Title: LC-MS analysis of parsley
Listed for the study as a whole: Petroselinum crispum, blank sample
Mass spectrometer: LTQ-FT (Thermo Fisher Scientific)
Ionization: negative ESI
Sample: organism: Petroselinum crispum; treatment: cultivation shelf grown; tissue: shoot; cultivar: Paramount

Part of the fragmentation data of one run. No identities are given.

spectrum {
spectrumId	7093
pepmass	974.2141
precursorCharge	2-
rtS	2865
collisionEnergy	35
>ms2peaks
1298.9996;1000 956.4004;160
916.8021;403 913.5909;206
876.6135;173 798.3462;188
795.2789;394 649.0728;195
468.6160;281 304.0551;305
}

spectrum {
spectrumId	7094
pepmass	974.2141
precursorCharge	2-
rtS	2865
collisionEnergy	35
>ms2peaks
931.3067;173 735.3917;161
698.6058;262 685.4173;210
662.8841;417 648.8890;342
633.0883;207 625.4897;267
619.2878;514 325.2243;1000
}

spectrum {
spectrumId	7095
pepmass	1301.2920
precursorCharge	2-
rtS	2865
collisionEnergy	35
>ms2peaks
1255.8787;231 1212.0894;183
1211.4539;78 649.8817;43
648.9386;101 606.1935;1000
605.2328;982 563.3558;24
473.2614;26
}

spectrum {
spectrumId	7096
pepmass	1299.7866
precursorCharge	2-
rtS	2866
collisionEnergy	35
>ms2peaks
1254.7229;109 605.2722;1000
473.2093;53
}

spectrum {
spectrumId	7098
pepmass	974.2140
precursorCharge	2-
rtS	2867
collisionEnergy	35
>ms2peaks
1299.6381;475 956.3037;173
931.6010;182 927.6833;130
922.7382;172 855.5663;315
606.1474;291 605.3851;1000
545.1937;227 363.2527;147
}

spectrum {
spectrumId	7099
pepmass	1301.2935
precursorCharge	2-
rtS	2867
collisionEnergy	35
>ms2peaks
1270.0508;303 1255.3655;168
1211.9929;310 606.2299;103
605.3535;1000
}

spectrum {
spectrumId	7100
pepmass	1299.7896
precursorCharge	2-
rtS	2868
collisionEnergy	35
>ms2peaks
1255.0227;87 1210.8760;204
1124.4138;20 648.9708;79
605.2396;1000 473.1221;23
}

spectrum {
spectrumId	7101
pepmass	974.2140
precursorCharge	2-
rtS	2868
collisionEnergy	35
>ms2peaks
1298.5493;69 958.3675;100
895.5595;46 799.6266;111
685.4236;45 625.3382;206
605.1071;189 513.3774;20
325.3469;1000
}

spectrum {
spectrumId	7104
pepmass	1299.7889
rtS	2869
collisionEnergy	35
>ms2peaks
1255.0983;219 1210.7889;109
648.6888;145 605.2781;1000
}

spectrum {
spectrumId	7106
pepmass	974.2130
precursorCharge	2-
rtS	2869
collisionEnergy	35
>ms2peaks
799.2683;277 743.0450;70
605.2452;1000 554.6205;66
535.3173;195 325.4039;647
}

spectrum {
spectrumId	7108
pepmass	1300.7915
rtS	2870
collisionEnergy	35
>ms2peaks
1255.7832;212 1212.0515;129
1211.4053;76 650.0142;23
648.7949;85 606.3194;893
605.2230;1000 563.1355;32
473.4051;23
}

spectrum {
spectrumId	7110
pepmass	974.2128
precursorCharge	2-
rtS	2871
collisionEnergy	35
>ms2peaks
1301.0464;94 605.2672;1000
545.2068;60 447.4107;79
325.2141;55
}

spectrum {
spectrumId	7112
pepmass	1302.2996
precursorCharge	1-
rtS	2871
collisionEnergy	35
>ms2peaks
606.1904;1000
}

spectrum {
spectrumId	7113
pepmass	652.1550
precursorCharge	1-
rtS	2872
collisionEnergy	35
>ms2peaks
634.5019;141 633.5203;165
618.4273;47 615.5067;45
608.2448;1000 530.7162;84
528.1839;22 493.3845;35
327.2715;53
}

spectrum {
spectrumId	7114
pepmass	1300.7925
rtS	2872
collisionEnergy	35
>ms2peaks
1255.9674;116 1254.7941;105
1211.8063;81 1210.8516;100
649.8257;37 648.7616;78
606.2642;405 605.3016;1000
563.3476;20
}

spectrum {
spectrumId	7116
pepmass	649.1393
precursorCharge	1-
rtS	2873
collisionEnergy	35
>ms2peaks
632.7135;40 607.3591;1000
606.5572;78 573.2155;32
}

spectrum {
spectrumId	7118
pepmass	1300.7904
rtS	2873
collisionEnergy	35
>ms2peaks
1255.9329;133 1254.8047;93
1211.8394;117 1210.8044;86
649.8112;34 648.7473;64
606.3266;495 605.2341;1000
563.3734;21
}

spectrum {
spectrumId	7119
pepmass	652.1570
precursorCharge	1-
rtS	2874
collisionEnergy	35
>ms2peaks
633.2077;403 615.7579;69
608.2973;1000 607.1124;48
606.3375;102 580.0141;73
533.1042;62 528.2215;173
338.1339;25
}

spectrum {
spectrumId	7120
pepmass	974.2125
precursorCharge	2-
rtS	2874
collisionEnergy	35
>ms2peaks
813.6124;550 709.4249;439
625.7397;1000 605.3768;51
535.3713;294 325.6043;391
}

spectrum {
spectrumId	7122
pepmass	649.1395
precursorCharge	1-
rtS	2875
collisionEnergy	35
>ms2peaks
607.3204;1000 606.3726;91
605.1995;79
}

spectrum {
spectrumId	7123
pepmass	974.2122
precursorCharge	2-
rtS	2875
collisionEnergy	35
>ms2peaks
958.1328;106 931.4088;42
799.6881;246 605.2951;1000
457.5100;509 325.1460;367
}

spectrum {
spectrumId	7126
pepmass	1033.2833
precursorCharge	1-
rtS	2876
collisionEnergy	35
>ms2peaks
1015.6548;64 1014.0900;196
1013.1458;1000 992.7814;156
956.0571;42 498.4192;49
471.4067;85 426.4511;39
381.3701;72
}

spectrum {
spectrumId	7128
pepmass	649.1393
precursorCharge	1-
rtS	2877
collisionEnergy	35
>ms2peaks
605.2455;1000
}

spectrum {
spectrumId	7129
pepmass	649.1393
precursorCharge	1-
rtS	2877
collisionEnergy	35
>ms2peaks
615.3721;21 607.2968;1000
606.0807;67 605.1607;82
570.4189;28
}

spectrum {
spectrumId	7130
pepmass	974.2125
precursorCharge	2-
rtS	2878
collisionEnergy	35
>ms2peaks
939.4699;219 857.3592;28
799.4286;1000 759.6733;249
605.2457;275 457.3974;165
325.3730;349
}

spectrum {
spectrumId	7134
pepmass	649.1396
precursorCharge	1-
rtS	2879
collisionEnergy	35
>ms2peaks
605.3108;1000
}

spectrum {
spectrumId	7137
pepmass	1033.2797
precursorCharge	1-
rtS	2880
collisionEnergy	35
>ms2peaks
1013.0759;1000 993.2427;136
}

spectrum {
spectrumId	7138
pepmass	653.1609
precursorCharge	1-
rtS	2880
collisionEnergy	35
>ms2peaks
637.3784;116 635.3666;731
609.3419;1000 608.1986;158
606.4850;209 575.1065;323
521.5340;169 509.3898;102
477.6577;825 314.3139;97
}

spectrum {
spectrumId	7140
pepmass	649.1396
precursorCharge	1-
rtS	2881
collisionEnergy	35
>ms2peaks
605.2508;1000
}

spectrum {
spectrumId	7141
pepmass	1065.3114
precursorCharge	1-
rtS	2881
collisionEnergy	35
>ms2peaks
1046.0769;1000 889.7441;404
}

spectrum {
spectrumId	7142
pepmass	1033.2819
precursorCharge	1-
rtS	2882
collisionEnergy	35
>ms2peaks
1014.9579;75 1014.1891;221
1013.1099;1000 953.5074;26
856.5977;140 811.8036;28
671.1774;59
}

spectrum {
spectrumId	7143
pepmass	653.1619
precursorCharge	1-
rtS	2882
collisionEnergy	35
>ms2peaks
635.4636;359 621.2863;158
617.2288;332 609.3602;1000
591.6052;133 533.4701;323
531.2022;121 477.4482;141
408.3254;132 357.3016;182
}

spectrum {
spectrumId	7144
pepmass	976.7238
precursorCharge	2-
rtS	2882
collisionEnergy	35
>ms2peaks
1301.0483;241 956.4229;422
955.5766;724 605.3624;823
536.4827;238 442.3752;1000
326.4077;96 325.4250;385
}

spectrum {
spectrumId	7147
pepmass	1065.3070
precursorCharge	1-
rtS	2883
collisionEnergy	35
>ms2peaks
1047.7578;642 995.9880;1000
932.4771;444
}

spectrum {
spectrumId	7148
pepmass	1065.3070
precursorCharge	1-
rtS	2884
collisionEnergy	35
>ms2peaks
905.9756;270 750.6245;311
457.1977;1000 450.6166;401
}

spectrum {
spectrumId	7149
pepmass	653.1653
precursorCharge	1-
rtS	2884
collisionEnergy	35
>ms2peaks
635.3418;950 617.2703;681
615.2537;607 611.3278;343
609.4492;1000 593.5213;239
538.3326;327 467.6682;256
337.2048;351 315.3672;263
}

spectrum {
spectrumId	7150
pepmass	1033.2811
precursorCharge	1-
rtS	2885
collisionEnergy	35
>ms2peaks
1015.1409;1000 1014.3708;655
990.3070;122 898.5055;114
857.5125;312 828.4636;521
808.3104;200 725.4823;260
504.2431;144
}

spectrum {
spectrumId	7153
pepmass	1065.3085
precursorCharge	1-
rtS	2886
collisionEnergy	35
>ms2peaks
1015.2334;1000
}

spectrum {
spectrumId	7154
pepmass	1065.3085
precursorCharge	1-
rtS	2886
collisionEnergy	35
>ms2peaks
943.7649;302 651.9041;1000
556.1560;318
}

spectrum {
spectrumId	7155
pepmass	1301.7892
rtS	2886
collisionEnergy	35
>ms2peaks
1256.8511;268 1213.3167;55
1212.6702;207 651.0529;22
650.2037;25 648.4531;41
607.2709;530 606.2931;833
605.1385;1000 431.2018;62
}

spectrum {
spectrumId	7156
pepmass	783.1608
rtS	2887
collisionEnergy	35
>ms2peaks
764.4035;141 747.3688;235
739.5043;1000 710.8392;244
660.2037;269 616.6602;364
602.8297;226 475.6515;277
}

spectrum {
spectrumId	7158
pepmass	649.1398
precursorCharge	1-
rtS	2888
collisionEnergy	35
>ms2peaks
606.3266;1000 605.2823;245
503.1100;21
}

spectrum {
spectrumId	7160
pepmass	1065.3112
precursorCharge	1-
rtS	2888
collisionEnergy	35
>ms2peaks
1047.1910;682 994.5538;1000
901.3173;198 889.2734;607
496.9429;884
}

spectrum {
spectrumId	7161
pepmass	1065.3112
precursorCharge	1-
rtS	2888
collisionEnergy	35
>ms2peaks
1036.4281;1000 1023.3923;137
935.2372;198 891.7238;587
890.8995;173 595.7982;200
591.1478;109
}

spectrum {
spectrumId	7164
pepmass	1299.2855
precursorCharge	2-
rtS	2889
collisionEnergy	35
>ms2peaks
1254.8589;158 1123.2820;1000
}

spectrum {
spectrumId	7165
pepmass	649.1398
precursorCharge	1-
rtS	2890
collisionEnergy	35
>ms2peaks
606.3382;1000 605.2356;590
}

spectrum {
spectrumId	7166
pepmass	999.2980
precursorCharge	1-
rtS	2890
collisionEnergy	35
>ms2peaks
981.6968;166 966.7974;68
961.6255;175 909.5599;112
905.4774;83 823.4352;1000
749.5999;202 744.8932;258
}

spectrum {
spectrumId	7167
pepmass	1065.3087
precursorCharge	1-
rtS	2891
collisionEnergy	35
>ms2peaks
1049.6204;262 1048.6702;295
1022.2650;227 978.3925;526
929.7733;472 891.8846;293
873.4039;1000 667.8126;274
653.6082;171 617.5145;172
}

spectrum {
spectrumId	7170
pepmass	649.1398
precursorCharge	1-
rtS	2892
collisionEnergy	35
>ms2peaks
606.3451;408 605.2260;1000
}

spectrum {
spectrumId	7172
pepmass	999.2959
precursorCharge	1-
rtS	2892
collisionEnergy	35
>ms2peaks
981.2251;244 980.0544;1000
968.9603;601 965.4381;210
837.1333;634 835.6112;691
822.4425;474 577.2380;329
566.5253;985 499.4885;250
}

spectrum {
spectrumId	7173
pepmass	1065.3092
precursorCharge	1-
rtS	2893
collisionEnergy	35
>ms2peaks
1048.4691;362 1037.4600;430
1031.6307;352 1023.5823;1000
935.3585;502 891.3776;962
648.3989;327 609.5407;509
606.1859;685 502.3903;267
}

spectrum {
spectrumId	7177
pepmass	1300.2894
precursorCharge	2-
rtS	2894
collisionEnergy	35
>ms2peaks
605.3544;1000
}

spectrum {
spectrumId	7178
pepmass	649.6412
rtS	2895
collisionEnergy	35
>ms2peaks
605.2465;1000
}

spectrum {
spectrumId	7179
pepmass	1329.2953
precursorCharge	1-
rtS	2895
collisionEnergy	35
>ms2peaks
676.6230;1000
}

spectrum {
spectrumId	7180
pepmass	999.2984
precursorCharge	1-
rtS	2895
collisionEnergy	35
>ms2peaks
976.5188;326 964.0569;387
955.3827;1000 954.6604;832
880.4746;352 853.2682;275
769.0120;346 606.4248;469
519.2570;208 399.0833;525
}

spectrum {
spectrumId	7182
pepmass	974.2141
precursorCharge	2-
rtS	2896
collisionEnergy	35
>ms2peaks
955.4793;643 929.1791;1000
912.6346;488 887.9692;604
784.1149;665 742.0951;551
595.5464;508 585.7375;429
561.1171;526 314.8118;444
}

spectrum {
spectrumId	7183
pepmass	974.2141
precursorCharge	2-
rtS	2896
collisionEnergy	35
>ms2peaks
1298.8575;853 1254.8918;72
951.8904;91 935.2817;39
799.4743;47 798.5164;68
680.4218;38 648.7460;57
605.2718;1000 563.0958;51
}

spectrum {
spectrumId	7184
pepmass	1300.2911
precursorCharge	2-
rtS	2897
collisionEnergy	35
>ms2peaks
1268.7922;118 1255.4722;50
1254.8656;169 1210.8528;230
649.0673;120 605.2135;1000
}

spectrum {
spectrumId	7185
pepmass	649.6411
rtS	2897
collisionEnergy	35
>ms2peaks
605.2160;1000
}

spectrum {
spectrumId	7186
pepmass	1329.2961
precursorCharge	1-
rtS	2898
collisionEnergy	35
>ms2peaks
1199.4550;446 1097.2317;435
924.2463;1000
}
